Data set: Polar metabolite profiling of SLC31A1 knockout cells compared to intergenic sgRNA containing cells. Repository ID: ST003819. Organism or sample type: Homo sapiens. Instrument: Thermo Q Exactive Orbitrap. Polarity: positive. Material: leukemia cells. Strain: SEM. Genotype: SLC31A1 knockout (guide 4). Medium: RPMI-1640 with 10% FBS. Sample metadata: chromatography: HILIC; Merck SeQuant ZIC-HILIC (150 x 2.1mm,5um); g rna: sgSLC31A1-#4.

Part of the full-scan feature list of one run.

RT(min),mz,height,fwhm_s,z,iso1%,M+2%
6.37,109.063,1.9e6,16,-,-,-
6.37,203.095,1.3e6,10,-,-,-
6.37,155.069,1.0e6,13,-,-,-
6.37,158.068,9.3e5,15,-,-,-
6.37,120.070,8.5e5,33,-,-,-
6.37,307.076,7.5e5,14,-,-,-
6.37,120.031,4.3e5,28,-,-,-
6.37,137.045,3.6e5,15,-,-,-
6.37,502.275,2.4e5,33,-,-,-
6.39,113.071,1.7e6,44,-,-,-
6.39,102.027,6.2e5,7,-,-,-
6.39,202.095,6.0e5,31,-,-,-
6.39,120.030,3.5e5,34,-,-,-
6.39,206.122,2.6e5,36,-,-,-
6.39,228.102,2.4e5,10,-,-,-
6.40,218.102,8.8e5,55,1,17,-
6.40,247.109,5.6e5,30,-,-,-
6.40,120.071,3.8e5,32,-,-,-
6.40,107.060,3.5e5,18,-,-,-
6.40,107.065,2.5e5,15,-,-,-
6.42,204.100,1.6e6,15,-,-,-
6.42,229.099,1.1e6,13,-,-,-
6.42,172.072,9.4e5,13,-,-,-
6.42,104.053,5.4e5,17,-,-,-
6.42,160.097,2.9e5,25,-,-,-
6.42,168.138,2.5e5,22,-,-,-
6.42,157.071,2.2e5,7,-,-,-
6.44,203.090,7.3e5,11,-,-,-
6.44,203.118,4.6e5,10,-,-,-
6.44,203.085,2.9e5,14,-,-,-
6.44,852.884,2.8e5,43,-,-,-
6.44,224.076,2.7e5,13,-,-,-
6.46,237.087,8.2e5,16,-,-,-
6.46,203.178,6.2e5,15,-,-,-
6.46,203.087,3.7e5,9,-,-,-
6.46,330.146,3.4e5,11,-,-,-
6.46,364.123,2.6e5,13,-,-,-
6.46,239.123,2.3e5,11,-,-,-
6.48,302.134,6.6e5,62,-,-,-
6.48,836.912,6.0e5,41,-,-,-
6.48,220.129,3.1e5,26,-,-,-
6.48,203.121,2.7e5,18,-,-,-
6.50,104.059,9.0e5,29,-,-,-
6.50,102.083,7.4e5,32,-,-,-
6.50,760.582,4.0e5,76,-,-,-
6.50,222.107,3.7e5,16,-,-,-
6.50,223.094,3.2e5,18,-,-,-
6.50,155.045,2.7e5,18,-,-,-
6.50,279.159,2.2e5,31,-,-,-
6.52,239.102,8.4e5,36,-,-,-
6.52,120.061,8.3e5,26,-,-,-
6.52,326.070,6.5e5,16,-,-,-
6.52,349.140,6.5e5,18,1,22,-
6.52,218.175,4.7e5,14,-,-,-
6.52,222.086,4.7e5,17,-,-,-
6.52,212.085,2.8e5,16,-,-,-
6.52,190.180,2.7e5,14,-,-,-
6.52,99.055,2.5e5,72,-,-,-
6.52,180.032,2.3e5,44,-,-,-
6.54,102.052,1.4e6,28,-,-,-
6.54,222.108,5.2e5,18,-,-,-
6.54,85.048,3.0e5,28,-,-,-
6.54,91.058,2.4e5,33,-,-,-
6.54,222.009,2.3e5,9,-,-,-
6.56,260.113,2.1e6,24,-,-,-
6.56,122.070,7.1e5,30,-,-,-
6.56,120.061,6.7e5,18,-,-,-
6.56,85.028,6.1e5,45,-,-,-
6.56,141.059,6.1e5,11,-,-,-
6.56,240.098,5.3e5,17,-,-,-
6.56,222.088,4.2e5,14,-,-,-
6.58,142.050,1.6e6,87,-,-,-
6.58,103.052,8.0e5,32,-,-,-
6.58,260.053,3.2e5,13,-,-,-
6.58,837.914,2.9e5,45,-,-,-
6.60,74.060,1.8e6,36,-,-,-
6.60,141.071,1.2e6,6,-,-,-
6.60,216.098,9.6e5,11,-,-,-
6.60,331.153,6.6e5,30,-,-,-
6.60,141.110,6.1e5,8,-,-,-
6.60,159.085,4.3e5,8,-,-,-
6.60,212.104,4.1e5,18,-,-,-
6.60,248.093,3.3e5,21,-,-,-
6.60,215.094,2.3e5,44,-,-,-
6.61,95.060,2.0e6,14,-,-,-
6.61,263.050,4.0e5,13,-,-,-
6.61,185.073,3.3e5,9,-,-,-
6.61,237.053,2.7e5,13,-,-,-
6.61,136.087,2.5e5,13,-,-,-
6.61,286.120,2.2e5,9,-,-,-
6.63,142.063,1.4e6,13,-,-,-
6.63,164.082,4.3e5,11,-,-,-
6.63,94.052,4.0e5,15,-,-,-
6.63,240.050,2.4e5,32,-,-,-
6.63,370.163,2.3e5,12,-,-,-
6.65,175.108,1.4e6,22,-,-,-
6.65,160.074,9.7e5,13,1,15,-
6.65,178.123,6.1e5,36,-,-,-
6.65,154.044,4.6e5,87,-,-,-
6.65,139.050,4.3e5,11,-,-,-
